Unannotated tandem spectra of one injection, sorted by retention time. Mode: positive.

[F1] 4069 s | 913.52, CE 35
peak(454.16, 0.348)
peak(484.42, 0.772)
peak(618.17, 0.532)
peak(775.25, 0.258)
peak(783.73, 0.643)
peak(868.93, 0.202)
peak(897.72, 1.000)

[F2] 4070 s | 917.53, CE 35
peak(345.37, 1.000)
peak(476.85, 0.653)
peak(563.85, 0.144)
peak(620.56, 0.126)
peak(843.31, 0.342)
peak(898.62, 0.624)
peak(906.25, 0.133)
peak(917.30, 0.258)

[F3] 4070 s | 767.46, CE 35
peak(324.87, 0.137)
peak(351.66, 1.000)
peak(483.18, 0.148)
peak(520.39, 0.206)
peak(531.56, 0.083)

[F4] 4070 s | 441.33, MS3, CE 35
peak(179.21, 0.024)
peak(226.16, 0.087)
peak(229.11, 0.149)
peak(247.17, 0.050)
peak(267.55, 0.071)
peak(283.20, 0.048)
peak(405.42, 0.148)
peak(411.31, 0.201)
peak(423.60, 1.000)

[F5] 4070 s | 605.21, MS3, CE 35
peak(207.03, 0.710)
peak(431.31, 0.408)
peak(441.28, 0.914)
peak(586.80, 1.000)

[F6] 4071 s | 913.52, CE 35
peak(386.81, 0.611)
peak(676.21, 1.000)

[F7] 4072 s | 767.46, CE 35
peak(580.62, 0.519)
peak(634.06, 0.917)
peak(731.37, 1.000)

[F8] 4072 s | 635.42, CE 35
peak(175.93, 0.194)
peak(368.21, 0.286)
peak(427.68, 0.243)
peak(475.16, 0.239)
peak(494.78, 1.000)
peak(510.13, 0.171)
peak(607.37, 0.045)
peak(617.51, 0.363)
peak(627.22, 0.706)

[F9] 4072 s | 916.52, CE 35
peak(337.78, 0.095)
peak(574.80, 1.000)
peak(576.27, 0.370)
peak(683.35, 0.517)
peak(848.11, 0.450)
peak(872.31, 0.406)
peak(892.33, 0.975)
peak(898.15, 0.148)

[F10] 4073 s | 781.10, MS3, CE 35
peak(509.08, 1.000)
peak(608.26, 0.714)

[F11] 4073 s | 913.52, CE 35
peak(332.46, 0.707)
peak(591.64, 0.391)
peak(769.43, 1.000)
peak(853.60, 0.436)
peak(856.60, 0.814)
peak(861.12, 0.265)

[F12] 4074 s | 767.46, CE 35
peak(228.60, 0.391)
peak(557.44, 0.565)
peak(675.91, 0.437)
peak(683.19, 0.423)
peak(684.03, 0.654)
peak(748.93, 1.000)
peak(754.59, 0.344)

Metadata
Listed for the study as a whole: food metagenome, blank sample
MS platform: LTQ-FT (Thermo Fisher Scientific)
Sample: organism: food metagenome; food: Pork hum
Dataset: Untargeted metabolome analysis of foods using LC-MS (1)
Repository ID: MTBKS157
